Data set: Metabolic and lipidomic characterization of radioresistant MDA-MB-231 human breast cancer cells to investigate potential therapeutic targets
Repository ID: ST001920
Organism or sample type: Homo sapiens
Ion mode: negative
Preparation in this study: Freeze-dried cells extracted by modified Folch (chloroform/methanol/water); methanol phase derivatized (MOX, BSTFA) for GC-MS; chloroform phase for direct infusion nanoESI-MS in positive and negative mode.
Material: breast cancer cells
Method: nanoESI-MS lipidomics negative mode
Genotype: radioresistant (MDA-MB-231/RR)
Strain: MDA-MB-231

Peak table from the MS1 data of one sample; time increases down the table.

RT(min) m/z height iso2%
0.28 609.1 7.4e3 -
0.28 581.1 4.7e3 -
0.28 1065.5 4.1e3 -
0.28 1063.4 3.9e3 -
0.28 592.8 3.8e3 -
0.28 508.5 3.7e3 -
0.28 1041.0 3.4e3 -
0.28 605.9 3.3e3 -
0.28 775.6 3.9e3 -
0.28 722.8 3.8e3 -
0.28 1088.6 3.6e3 -
0.28 721.6 3.6e3 -
0.28 745.6 3.5e3 -
0.28 533.1 3.0e3 -
0.28 535.8 6.5e3 -
0.28 806.5 4.7e3 -
0.28 569.2 4.5e3 -
0.28 835.5 4.3e3 -
0.28 1041.5 4.0e3 -
0.28 1012.7 3.5e3 -
0.28 1037.0 3.0e3 -
0.29 510.8 3.9e3 -
0.29 818.0 3.4e3 -
0.29 792.5 3.3e3 -
0.29 635.0 3.0e3 -
0.29 578.2 7.3e3 -
0.29 597.2 4.4e3 -
0.29 1037.3 3.6e3 -
0.29 721.6 3.3e3 -
0.29 766.8 3.0e3 -
0.29 761.7 5.7e3 -
0.29 632.1 5.0e3 -
0.29 613.2 4.9e3 -
0.29 1042.1 3.4e3 -
0.29 551.3 3.0e3 -
0.29 718.6 8.1e3 -
0.29 606.9 6.7e3 -
0.29 539.0 6.2e3 -
0.29 567.0 5.8e3 -
0.29 593.2 4.8e3 -
0.29 593.3 4.8e3 -
0.29 1064.2 4.1e3 -
0.29 618.2 3.6e3 -
0.29 622.5 3.1e3 -
0.29 608.3 7.9e3 -
0.29 624.2 3.6e3 -
0.30 595.2 7.6e3 -
0.30 642.1 3.5e3 -
0.30 836.9 3.1e3 -
0.30 759.6 7.1e3 -
0.30 552.2 5.0e3 -
0.30 615.3 5.0e3 -
0.30 590.3 4.8e3 -
0.30 1062.5 4.3e3 -
0.30 579.0 4.0e3 -
0.30 667.1 4.0e3 -
0.30 886.6 6.8e3 -
0.30 567.6 5.7e3 -
0.30 834.4 5.0e3 -
0.30 766.5 4.6e3 -
0.30 819.6 4.5e3 -
0.30 511.3 4.4e3 -
0.30 540.3 3.0e3 -
0.30 576.1 5.1e3 -
0.30 631.0 5.0e3 -
0.30 632.1 4.7e3 -
0.30 607.4 4.7e3 -
0.30 719.6 4.0e3 -
0.31 597.2 5.6e3 -
0.31 1040.6 4.7e3 -
0.31 591.3 4.4e3 -
0.31 550.1 4.4e3 -
0.31 749.6 3.9e3 -
0.31 816.4 3.2e3 -
0.31 716.8 3.2e3 -
0.31 747.6 7.5e3 -
0.31 1055.8 4.3e3 -
0.31 863.6 4.2e3 -
0.31 1012.6 3.3e3 -
0.31 1030.3 2.9e3 -
0.31 558.8 8.1e3 -
0.31 592.1 7.2e3 -
0.31 759.6 6.6e3 -
0.31 790.4 6.0e3 -
0.31 831.5 4.3e3 -
0.31 1050.5 3.0e3 -
0.31 1075.7 3.0e3 -
0.31 582.0 5.2e3 -
0.31 599.9 4.5e3 -
0.31 831.2 3.6e3 -
0.31 832.9 3.0e3 -
0.31 886.6 6.6e3 -
0.31 597.0 4.3e3 -
0.31 863.8 4.2e3 -
0.31 836.5 3.9e3 -
0.31 589.2 3.8e3 -
0.31 1060.2 3.4e3 -
0.31 776.5 3.2e3 -
0.31 1039.4 3.2e3 -
0.31 1070.4 3.2e3 -
